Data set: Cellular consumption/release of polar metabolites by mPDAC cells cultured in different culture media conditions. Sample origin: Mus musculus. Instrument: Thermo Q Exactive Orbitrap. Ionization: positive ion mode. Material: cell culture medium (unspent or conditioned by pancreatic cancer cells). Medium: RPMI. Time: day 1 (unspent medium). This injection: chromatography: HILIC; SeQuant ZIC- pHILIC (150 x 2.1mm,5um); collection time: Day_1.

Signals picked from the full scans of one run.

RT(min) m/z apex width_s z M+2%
6.94 340.348 7.1e4 26 - -
6.94 85.219 6.4e4 10 - -
6.96 150.069 4.3e5 14 - -
6.96 216.135 3.1e5 18 - -
6.96 199.108 2.4e5 20 - -
6.96 132.098 2.0e5 19 - -
6.96 90.092 1.9e5 33 - -
6.96 246.124 1.9e5 16 - -
6.96 143.073 1.5e5 18 - -
6.96 367.237 1.1e5 13 - -
6.96 316.191 9.6e4 19 - -
6.96 170.082 9.3e4 12 - -
6.96 183.113 8.9e4 19 - -
6.96 245.196 8.2e4 12 - -
6.96 115.123 6.8e4 37 - -
6.96 109.254 6.4e4 8 - -
6.98 239.107 2.5e5 29 - -
6.98 206.095 1.8e5 18 - -
6.98 228.036 1.8e5 16 - -
6.98 262.144 1.3e5 36 - -
6.98 200.165 1.3e5 12 - -
6.98 342.203 1.1e5 59 - -
6.98 753.787 8.4e4 8 - -
6.98 261.056 7.8e4 8 - -
6.98 187.108 7.3e4 43 - -
6.98 360.180 7.0e4 10 - -
6.98 155.739 6.7e4 6 - -
6.98 74.060 6.4e4 18 - -
7.00 150.076 4.7e5 19 - -
7.00 150.044 2.9e5 19 - -
7.00 279.160 9.7e4 25 - -
7.00 174.149 9.1e4 24 - -
7.00 210.088 8.9e4 19 - -
7.00 188.062 8.6e4 11 - -
7.00 250.988 7.6e4 13 - -
7.00 586.860 7.4e4 8 - -
7.00 212.149 7.2e4 14 - -
7.02 133.039 1.3e5 10 - -
7.02 160.076 1.0e5 16 - -
7.02 201.160 7.7e4 49 - -
7.02 361.214 6.3e4 10 - -
7.02 238.156 5.5e4 26 - -
7.04 206.115 2.4e5 17 - -
7.04 310.311 1.6e5 78 - -
7.04 150.086 1.2e5 10 - -
7.04 482.406 1.2e5 14 - -
7.04 138.055 1.1e5 12 - -
7.04 142.087 8.9e4 31 - -
7.04 208.128 8.5e4 28 - -
7.04 146.082 8.2e4 19 - -
7.04 149.024 7.5e4 25 - -
7.04 231.125 5.4e4 30 - -
7.04 89.079 4.9e4 13 - -
7.06 183.161 1.0e5 54 - -
7.06 335.095 8.7e4 7 - -
7.06 190.078 7.6e4 10 - -
7.06 215.103 6.1e4 38 - -
7.08 171.121 5.1e4 11 - -
7.08 144.102 4.9e4 11 - -
7.08 114.532 4.3e4 7 - -
7.10 118.123 3.1e5 16 - -
7.10 283.123 8.0e4 8 - -
7.10 256.175 5.5e4 12 - -
7.10 171.942 5.0e4 6 - -
7.10 213.114 4.5e4 18 - -
7.12 113.108 1.3e5 18 - -
7.14 172.080 7.8e4 7 - -
7.14 264.160 7.3e4 23 - -
7.14 192.139 6.7e4 14 - -
7.14 310.238 6.2e4 32 - -
7.14 195.996 4.9e4 18 - -
7.14 237.124 4.5e4 10 - -
7.16 131.054 1.7e5 28 - -
7.16 147.077 1.5e5 24 - -
7.16 134.064 8.7e4 19 - -
7.16 230.125 5.9e4 17 - -
7.16 213.160 5.6e4 35 - -
7.18 168.077 3.9e5 48 1 -
7.18 132.098 1.3e5 10 - -
7.18 259.191 7.7e4 31 - -
7.18 202.108 5.9e4 34 - -
7.18 212.113 5.7e4 18 - -
7.18 125.108 4.9e4 10 - -
7.20 205.085 4.9e5 16 - -
7.20 102.128 1.3e5 19 - -
7.20 193.119 1.2e5 17 - -
7.20 104.074 1.1e5 25 - -
7.20 227.066 7.4e4 12 - -
7.20 184.145 6.2e4 30 - -
7.20 253.124 5.9e4 7 - -
7.20 297.218 5.1e4 31 - -
7.20 142.123 4.5e4 31 - -
7.22 176.094 4.8e5 19 - -
7.22 244.093 1.8e5 12 - -
7.22 222.113 1.2e5 19 - -
7.22 170.118 8.0e4 17 - -
7.22 138.039 5.7e4 8 - -
7.22 223.665 5.5e4 8 - -
7.22 235.081 5.1e4 14 - -
7.24 171.077 5.6e5 23 - -
7.24 234.134 1.9e5 17 - -
7.24 194.103 9.5e4 12 - -
7.24 70.034 9.3e4 12 - -
7.24 250.988 6.4e4 14 - -
7.24 264.110 6.1e4 16 - -
7.24 90.055 5.9e4 17 - -
7.24 350.327 5.8e4 26 - -
7.24 638.236 5.7e4 8 - -
7.24 188.092 5.7e4 14 - -
7.24 163.076 4.3e4 10 - -
7.26 216.124 4.4e5 16 1 -
7.26 136.043 3.0e5 47 - -
7.26 302.122 2.2e5 13 1 -
7.26 104.067 8.2e4 18 - -
7.26 179.031 5.9e4 20 - -
7.26 180.045 5.5e4 11 - -
7.26 252.145 5.4e4 7 - -
7.26 193.059 5.2e4 17 - -
7.26 247.167 5.2e4 24 - -
7.26 335.125 5.1e4 6 - -
7.26 84.045 4.9e4 19 - -
7.26 105.068 4.4e4 14 - -
7.28 244.119 4.4e5 14 - -
7.28 166.054 2.1e5 34 - -
7.28 161.066 1.2e5 31 - -
7.28 424.143 7.8e4 6 - -
7.28 323.161 6.9e4 26 - -
7.28 334.191 6.8e4 22 - -
7.28 317.208 6.7e4 12 - -
7.28 388.343 6.3e4 25 - -
7.28 553.984 5.7e4 8 - -
7.28 159.619 5.6e4 19 - -
7.28 144.066 5.4e4 29 - -
7.28 668.134 5.3e4 8 - -
7.28 155.118 5.3e4 24 - -
7.28 753.784 5.2e4 17 - -
7.30 229.123 2.3e5 12 - -
7.30 262.144 1.1e5 18 - -
7.30 167.101 9.6e4 18 - -
7.30 152.094 7.5e4 22 - -
7.30 165.090 6.9e4 10 - -
7.30 186.161 6.2e4 31 - -
7.32 129.076 3.9e5 16 - -
7.32 264.167 1.6e5 13 - -
7.32 229.155 9.3e4 17 - -
7.32 166.094 8.1e4 13 - -
7.32 219.077 6.7e4 29 - -
7.32 289.161 5.9e4 11 - -
7.32 278.212 5.4e4 23 - -
7.32 198.076 5.1e4 16 - -
7.32 145.986 4.9e4 32 - -
7.32 238.200 4.7e4 28 - -
7.34 296.157 4.9e5 11 - -
7.34 164.094 4.6e5 13 - -
7.34 116.073 2.0e5 12 - -
7.34 349.140 1.7e5 14 - -
7.34 269.071 1.4e5 13 - -
7.34 267.166 1.0e5 8 - -
7.34 174.097 1.0e5 42 - -
7.34 159.559 9.5e4 17 - -
7.34 141.066 6.7e4 32 - -
7.34 192.160 5.2e4 30 - -
7.34 227.201 4.6e4 10 - -
7.36 146.083 1.5e5 11 - -
7.36 191.093 9.5e4 13 - -
7.36 369.156 7.0e4 13 - -
7.38 189.087 4.8e5 10 - -
7.38 211.069 2.3e5 10 - -
7.38 268.151 1.2e5 11 - -
7.38 200.103 7.0e4 19 - -
7.38 424.106 6.8e4 6 - -
7.38 120.066 6.2e4 30 - -
7.40 196.111 6.3e5 10 - -
7.40 178.123 3.3e5 54 1 -
7.40 218.093 3.3e5 10 - -
7.40 167.113 1.3e5 12 - -
7.40 301.172 8.9e4 22 - -
7.40 177.124 5.8e4 17 - -
7.40 405.200 5.2e4 26 - -
7.40 92.071 4.3e4 16 - -
7.42 209.114 1.4e5 10 - -
7.42 136.097 6.8e4 28 - -
7.42 167.013 5.5e4 19 - -
7.42 168.946 5.4e4 23 - -
7.42 277.095 4.6e4 12 - -
7.44 138.095 1.8e5 13 - -
7.44 147.081 5.4e4 20 - -
7.44 276.158 4.6e4 12 - -
7.44 190.099 4.6e4 7 - -
7.46 326.124 1.1e5 14 - -
7.46 223.150 1.1e5 12 - -
7.46 237.087 9.6e4 11 - -
7.46 316.191 8.9e4 18 - -
7.46 302.276 8.6e4 19 - -
7.46 134.091 6.9e4 10 - -
7.46 260.137 5.5e4 8 - -
7.46 171.121 5.1e4 17 - -
7.46 234.088 5.1e4 7 - -
7.48 152.102 2.4e5 10 - -
7.48 161.074 2.1e5 8 - -
